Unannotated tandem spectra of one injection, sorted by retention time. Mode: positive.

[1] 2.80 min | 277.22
strong (>30%): 149.023
medium (5-30%): 81.001 109.032 249.188
weak (<5%): 123.048 151.078 161.099 193.125

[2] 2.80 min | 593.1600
strong (>30%): 91.058 285.009
medium (5-30%): 73.048 167.055 239.095 268.978 286.010 287.007 299.061 300.061 303.020 355.069 418.997
weak (<5%): 80.948 92.057 149.045 225.042 240.096 344.977

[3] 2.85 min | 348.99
strong (>30%): 98.985
medium (5-30%): 139.016 174.992 176.989

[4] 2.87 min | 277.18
strong (>30%): 149.023
medium (5-30%): 81.001 109.032 151.078 249.188
weak (<5%): 123.048 137.063 161.099 193.126

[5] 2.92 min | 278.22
strong (>30%): 149.023
medium (5-30%): 81.001 109.032 150.027
weak (<5%): 123.048 151.079 193.126 249.188

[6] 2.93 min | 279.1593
strong (>30%): 149.023
medium (5-30%): 57.071 81.001 109.032 150.027
weak (<5%): 123.048 151.079

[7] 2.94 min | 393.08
strong (>30%): 149.023
medium (5-30%): 150.027 167.034
weak (<5%): 281.899

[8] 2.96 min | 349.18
strong (>30%): 98.985
medium (5-30%): 139.016 174.992 176.989 272.982 274.979 349.183
weak (<5%): 245.982 252.996

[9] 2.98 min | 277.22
strong (>30%): 149.023
medium (5-30%): 81.001 109.032 249.188
weak (<5%): 123.048 151.079 193.126

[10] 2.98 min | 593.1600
strong (>30%): 91.058 285.009
medium (5-30%): 73.048 167.055 239.095 268.978 286.010 287.007 299.061 300.062 303.020 355.069 418.995
weak (<5%): 80.948 92.057 149.045 221.084 240.095 344.976

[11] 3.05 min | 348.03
strong (>30%): 98.985
medium (5-30%): 174.992 176.989 272.982
weak (<5%): 252.997

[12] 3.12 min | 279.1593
strong (>30%): 149.023
medium (5-30%): 57.071 81.001 109.032 150.027
weak (<5%): 123.048 151.079

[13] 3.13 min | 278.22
strong (>30%): 149.023
medium (5-30%): 81.001 109.032 150.027
weak (<5%): 123.048 151.078 193.125 249.188

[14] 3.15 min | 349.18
strong (>30%): 98.985
medium (5-30%): 139.016 174.992 176.989 272.982 274.979 349.183
weak (<5%): 196.975 245.982 252.997 263.994 300.851

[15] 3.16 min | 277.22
strong (>30%): 149.023
medium (5-30%): 81.001 109.032 249.188
weak (<5%): 123.048 151.079 193.125

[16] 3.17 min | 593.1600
strong (>30%): 73.048 91.058 285.009
medium (5-30%): 167.055 239.095 240.096 268.978 286.010 287.008 299.061 300.063 303.020 355.070 418.995
weak (<5%): 92.057 149.045 221.085 301.059 344.976 419.995

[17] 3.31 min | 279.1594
strong (>30%): 149.023
medium (5-30%): 57.071 81.001 109.032 150.027
weak (<5%): 151.079

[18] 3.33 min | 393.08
strong (>30%): 149.023
medium (5-30%): 150.027 167.034

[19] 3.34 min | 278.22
strong (>30%): 149.023
medium (5-30%): 81.001 109.032 150.027
weak (<5%): 123.048 151.079 193.125 249.188

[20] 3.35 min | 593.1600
strong (>30%): 73.048 91.058 285.009
medium (5-30%): 149.045 167.056 239.095 268.978 286.010 287.008 299.061 303.020 355.069 418.995
weak (<5%): 80.948 92.056 221.084 240.095 300.062 301.060 344.976

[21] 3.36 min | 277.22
strong (>30%): 149.023
medium (5-30%): 81.001 109.032 249.188
weak (<5%): 123.048 151.079 193.126

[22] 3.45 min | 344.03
strong (>30%): 89.060 98.985 133.086 174.992
medium (5-30%): 176.989 177.112 327.201
weak (<5%): 87.045 90.063 134.089 195.123 251.000 252.997

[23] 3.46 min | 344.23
strong (>30%): 89.060 98.985 133.086 174.992
medium (5-30%): 176.989 177.112 251.000
weak (<5%): 327.200

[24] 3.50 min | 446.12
strong (>30%): 103.076 133.086 147.102 167.056 359.028
medium (5-30%): 98.985 104.079 134.089 149.045 168.055 177.112 216.123 225.043 230.139 324.986 342.995 360.029 361.026
weak (<5%): 103.040 149.024 223.063 341.017

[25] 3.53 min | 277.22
strong (>30%): 149.023
medium (5-30%): 81.001 109.032 249.188
weak (<5%): 123.048 151.079 193.126

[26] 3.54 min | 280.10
strong (>30%): 149.023 179.000
medium (5-30%): 113.060 118.943 150.027 160.990
weak (<5%): 136.953

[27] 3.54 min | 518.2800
strong (>30%): 133.086 299.062
medium (5-30%): 149.045 167.055 175.075 177.112 300.062 344.976 359.029
weak (<5%): 129.055 131.070 225.043 239.095 281.050 345.977

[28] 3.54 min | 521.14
strong (>30%): 133.086 299.062
medium (5-30%): 134.089 149.045 167.055 177.112 239.095 300.062 301.059 344.976
weak (<5%): 131.070 225.043 281.051 345.977 346.974 359.029 360.030

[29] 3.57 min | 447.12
strong (>30%): 103.076 133.086 147.102 359.028
medium (5-30%): 98.985 104.079 134.089 149.045 167.056 177.112 225.043 360.029 361.026
weak (<5%): 103.040 113.060 117.091 131.070 148.105 149.024 342.995

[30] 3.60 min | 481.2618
strong (>30%): 481.262
medium (5-30%): 113.060
weak (<5%): 89.060 133.086

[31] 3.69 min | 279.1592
strong (>30%): 149.023
medium (5-30%): 57.071 81.001 109.032 113.060 118.943 136.953 150.027 160.990 179.000
weak (<5%): 151.079 226.894

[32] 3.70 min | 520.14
strong (>30%): 133.086 299.062
medium (5-30%): 131.070 134.089 149.045 167.055 177.112 300.062 301.059 344.976
weak (<5%): 225.043 239.096 281.050 345.976 346.975 359.028

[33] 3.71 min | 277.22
strong (>30%): 149.023
medium (5-30%): 81.001 109.032 249.188
weak (<5%): 123.048 151.079 193.126

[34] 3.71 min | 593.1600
strong (>30%): 91.058 285.010
medium (5-30%): 73.048 89.060 167.056 239.095 268.978 286.010 287.007 299.062 300.062 303.020 344.977 355.069 418.995
weak (<5%): 80.948 92.057 113.060 133.086 149.045 221.085 240.096

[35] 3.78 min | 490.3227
strong (>30%): 59.050 89.060 103.076 133.086
medium (5-30%): 87.045 103.040 113.060 147.102
weak (<5%): 73.029 73.066 80.949 90.064 104.079 177.112

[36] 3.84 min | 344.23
strong (>30%): 98.985 174.992
medium (5-30%): 89.060 133.086 176.989 251.000
weak (<5%): 252.997

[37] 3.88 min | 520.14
strong (>30%): 133.086
medium (5-30%): 134.089 177.112 299.061 300.062
weak (<5%): 131.071 149.045 167.056 175.096 301.060 344.976

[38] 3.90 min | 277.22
strong (>30%): 149.023
medium (5-30%): 81.001 109.032 249.188
weak (<5%): 123.048 151.079 161.099 193.126

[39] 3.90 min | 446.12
strong (>30%): 103.076 133.086 147.102
medium (5-30%): 104.079 149.045 167.055 177.112 225.043 359.028 360.028 361.026
weak (<5%): 134.089 342.995

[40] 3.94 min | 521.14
strong (>30%): 133.086
medium (5-30%): 134.089 177.112 299.062
weak (<5%): 131.070 149.045 300.062 301.059 344.975

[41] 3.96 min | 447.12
strong (>30%): 103.076 133.086 147.102
medium (5-30%): 104.079 134.089 149.045 167.056 177.112 359.028 360.029 361.027
weak (<5%): 117.091 148.105 225.043

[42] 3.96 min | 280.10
strong (>30%): 149.023 179.000
medium (5-30%): 113.060 118.943 136.953 150.027 160.990
weak (<5%): 180.003 226.893

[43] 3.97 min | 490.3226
strong (>30%): 59.050 89.060 103.076 133.086
medium (5-30%): 87.045 103.040 147.102
weak (<5%): 73.029 73.066 90.064 104.079 113.060

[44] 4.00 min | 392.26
strong (>30%): 149.023
medium (5-30%): 150.027 167.034
weak (<5%): 89.060 357.068

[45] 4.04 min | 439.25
strong (>30%): 113.060 437.238
medium (5-30%): 98.985 114.063 133.086 437.194
weak (<5%): 107.967 253.141 439.246

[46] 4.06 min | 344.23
strong (>30%): 98.985 174.992
medium (5-30%): 89.060 133.086 176.989 251.000

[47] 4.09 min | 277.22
strong (>30%): 149.023
medium (5-30%): 81.001 109.032 249.188
weak (<5%): 123.048 151.079 193.126

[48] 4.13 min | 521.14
strong (>30%): 133.086 299.062
medium (5-30%): 134.090 149.045 167.055 177.112 300.062 301.059 344.976
weak (<5%): 131.070 225.043 239.094 281.051 359.028

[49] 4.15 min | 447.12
strong (>30%): 103.076 133.086 147.102
medium (5-30%): 104.079 149.045 167.055 177.112 225.043 359.028 360.029 361.026
weak (<5%): 134.089 223.064

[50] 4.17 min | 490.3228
strong (>30%): 59.050 89.060 103.076 133.086
medium (5-30%): 87.045 147.102
weak (<5%): 73.065 90.063 103.039 104.079 113.060 177.112

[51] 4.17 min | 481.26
strong (>30%): 481.262
medium (5-30%): 113.060 425.827
weak (<5%): 133.086 157.084 164.920 223.064 225.112 227.091 253.141 299.062 407.817 423.833 426.828 443.838 444.837 479.243

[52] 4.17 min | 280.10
strong (>30%): 113.060 149.023 179.000
medium (5-30%): 118.943 136.953 150.027 160.990
weak (<5%): 226.894

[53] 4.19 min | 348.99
strong (>30%): 98.985
medium (5-30%): 113.060 139.016 143.094 174.992 176.989
weak (<5%): 89.060 202.107

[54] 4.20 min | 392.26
strong (>30%): 149.023
medium (5-30%): 150.027 167.034
weak (<5%): 89.060

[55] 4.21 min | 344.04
strong (>30%): 98.985 174.992
medium (5-30%): 89.060 133.086 176.989 251.000
weak (<5%): 252.997

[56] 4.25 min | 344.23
strong (>30%): 98.985 174.992
medium (5-30%): 89.060 133.086 176.989
weak (<5%): 251.000 252.997

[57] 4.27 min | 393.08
strong (>30%): 149.023
medium (5-30%): 113.060 150.027 167.034
weak (<5%): 89.060

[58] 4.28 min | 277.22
strong (>30%): 149.023
medium (5-30%): 81.001 109.032 249.188
weak (<5%): 123.048 151.078 161.099 177.005 193.125

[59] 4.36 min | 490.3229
strong (>30%): 59.050 89.060 103.076 133.086
medium (5-30%): 87.045 90.064 147.102
weak (<5%): 73.066 104.079 177.112

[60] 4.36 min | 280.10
strong (>30%): 113.060 149.023 179.000
medium (5-30%): 118.943 136.953 150.027 160.990
weak (<5%): 180.002

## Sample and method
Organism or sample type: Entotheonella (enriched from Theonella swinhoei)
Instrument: Q Exactive
Study: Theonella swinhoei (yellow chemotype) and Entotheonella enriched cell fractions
